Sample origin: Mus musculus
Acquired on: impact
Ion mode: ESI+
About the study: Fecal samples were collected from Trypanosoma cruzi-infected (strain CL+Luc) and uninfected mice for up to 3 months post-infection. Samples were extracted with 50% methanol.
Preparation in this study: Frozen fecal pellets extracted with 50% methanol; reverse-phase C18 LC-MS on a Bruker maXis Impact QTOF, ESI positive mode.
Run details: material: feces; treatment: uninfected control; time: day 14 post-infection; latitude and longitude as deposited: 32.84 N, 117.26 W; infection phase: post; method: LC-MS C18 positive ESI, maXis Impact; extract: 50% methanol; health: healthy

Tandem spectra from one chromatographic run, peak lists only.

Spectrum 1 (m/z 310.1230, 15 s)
[
84.085, 100
117.055, 11
128.074, 26
130.090, 73
142.090, 18
147.114, 9
164.110, 15
210.117, 10
225.125, 14
246.134, 14
]

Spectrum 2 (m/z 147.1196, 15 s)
[
84.049, 56
84.085, 100
85.088, 6
87.048, 5
100.116, 4
130.091, 4
]

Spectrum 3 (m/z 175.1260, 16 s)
[
70.070, 100
71.073, 8
84.085, 8
98.065, 9
101.012, 6
113.013, 6
113.074, 10
116.074, 18
130.100, 16
143.021, 6
]

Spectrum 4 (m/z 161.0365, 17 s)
[
85.017, 44
101.063, 33
103.028, 88
105.006, 39
115.027, 46
121.037, 61
133.038, 100
138.969, 17
151.047, 47
156.978, 42
]

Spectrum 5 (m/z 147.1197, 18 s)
[
84.048, 26
84.085, 100
85.090, 6
87.048, 7
100.115, 10
]

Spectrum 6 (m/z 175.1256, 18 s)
[
70.070, 100
84.085, 13
84.964, 28
98.978, 18
102.974, 11
116.991, 10
119.021, 10
130.100, 32
131.003, 16
149.017, 10
]

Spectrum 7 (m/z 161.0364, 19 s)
[
85.017, 47
86.997, 31
103.028, 54
105.006, 34
113.012, 23
115.027, 47
121.038, 69
133.037, 100
151.048, 43
156.978, 24
]

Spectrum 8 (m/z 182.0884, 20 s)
[
91.058, 100
95.053, 47
105.048, 15
107.053, 24
118.068, 9
119.052, 60
123.047, 44
131.022, 18
136.079, 73
149.033, 21
]

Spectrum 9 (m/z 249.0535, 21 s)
[
101.012, 46
119.022, 59
129.006, 79
131.021, 20
137.033, 20
143.022, 62
147.017, 100
149.016, 17
161.033, 62
230.141, 15
]

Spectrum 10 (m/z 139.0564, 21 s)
[
81.048, 21
93.049, 100
94.047, 9
95.064, 23
105.007, 8
110.038, 26
119.038, 21
120.039, 10
121.043, 58
137.049, 40
]

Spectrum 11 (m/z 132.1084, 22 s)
[
69.075, 14
70.072, 5
84.084, 18
86.101, 100
87.103, 6
88.994, 8
]

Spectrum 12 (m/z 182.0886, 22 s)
[
91.058, 100
95.053, 50
105.048, 12
107.052, 19
119.052, 65
123.047, 55
131.023, 11
136.079, 83
147.048, 9
149.034, 14
]

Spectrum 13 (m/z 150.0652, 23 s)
[
68.987, 25
84.048, 36
86.997, 72
105.007, 100
110.012, 20
110.038, 22
123.017, 32
128.023, 42
135.033, 20
146.033, 19
]

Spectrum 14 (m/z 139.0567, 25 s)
[
82.044, 8
92.029, 9
93.048, 86
94.045, 18
95.064, 19
110.038, 53
119.038, 57
120.042, 8
121.042, 50
137.049, 100
]

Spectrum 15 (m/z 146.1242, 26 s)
[
70.069, 12
84.046, 22
84.085, 68
85.091, 28
86.100, 5
91.058, 8
100.116, 100
101.117, 9
119.053, 7
]

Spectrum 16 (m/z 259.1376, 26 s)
[
84.048, 11
84.085, 100
86.101, 23
114.058, 11
130.052, 14
142.053, 16
168.106, 22
170.084, 20
195.115, 59
213.126, 56
]

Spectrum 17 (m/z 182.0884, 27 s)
[
91.058, 100
95.053, 43
105.048, 13
107.052, 19
118.068, 7
119.052, 56
120.056, 4
123.047, 46
136.079, 60
147.047, 7
]

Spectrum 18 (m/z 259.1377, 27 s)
[
84.049, 8
84.085, 100
86.100, 19
114.058, 8
131.021, 11
142.053, 10
168.105, 15
170.084, 20
195.115, 47
213.126, 51
]

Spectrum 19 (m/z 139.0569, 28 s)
[
82.042, 10
91.057, 13
92.028, 11
93.047, 28
94.043, 15
110.038, 60
119.038, 62
120.039, 11
121.044, 14
137.048, 100
]

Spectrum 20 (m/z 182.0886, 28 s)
[
91.058, 100
92.061, 5
95.053, 46
105.048, 13
107.052, 19
118.068, 6
119.052, 57
123.047, 49
136.079, 64
147.047, 7
]

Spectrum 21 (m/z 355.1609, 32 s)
[
84.085, 8
86.100, 64
87.104, 5
110.075, 8
132.105, 100
133.105, 5
136.078, 6
144.068, 6
162.058, 53
182.086, 7
]

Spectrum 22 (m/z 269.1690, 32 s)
[
84.084, 18
110.074, 100
122.073, 14
123.048, 13
130.090, 11
136.064, 91
137.049, 65
150.058, 12
152.061, 11
165.059, 13
]

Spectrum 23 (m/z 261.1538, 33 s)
[
84.048, 18
84.084, 100
86.101, 80
130.054, 41
132.106, 31
142.051, 12
168.104, 17
195.116, 14
213.124, 16
254.056, 29
]

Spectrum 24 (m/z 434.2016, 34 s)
[
86.100, 34
127.090, 53
129.106, 33
130.091, 36
147.078, 27
147.115, 37
169.102, 95
201.072, 100
323.161, 39
392.179, 65
]

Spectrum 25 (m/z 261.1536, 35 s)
[
84.049, 15
84.085, 100
86.101, 48
130.052, 34
130.089, 22
195.116, 15
213.126, 12
236.047, 13
254.055, 38
255.057, 13
]

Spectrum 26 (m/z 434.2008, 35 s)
[
110.075, 23
127.090, 35
147.116, 28
159.063, 22
169.100, 100
201.071, 79
235.060, 21
289.169, 21
323.158, 32
392.181, 33
]

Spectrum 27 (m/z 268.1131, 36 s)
[
84.084, 9
110.074, 21
120.084, 5
136.065, 100
137.049, 33
137.111, 15
150.059, 6
152.060, 16
221.168, 20
266.189, 9
]

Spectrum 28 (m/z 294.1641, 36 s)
[
88.044, 39
162.058, 39
194.032, 43
196.048, 80
204.017, 43
222.028, 100
238.056, 44
240.037, 60
250.022, 75
264.036, 55
]

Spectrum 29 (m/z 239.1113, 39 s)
[
84.085, 22
91.059, 18
119.051, 20
123.047, 38
136.078, 100
146.064, 16
150.058, 54
162.058, 46
165.056, 28
193.134, 17
]

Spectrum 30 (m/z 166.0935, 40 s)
[
77.043, 4
79.059, 5
91.058, 7
93.073, 6
103.058, 73
104.061, 6
105.048, 13
120.084, 100
121.087, 6
]
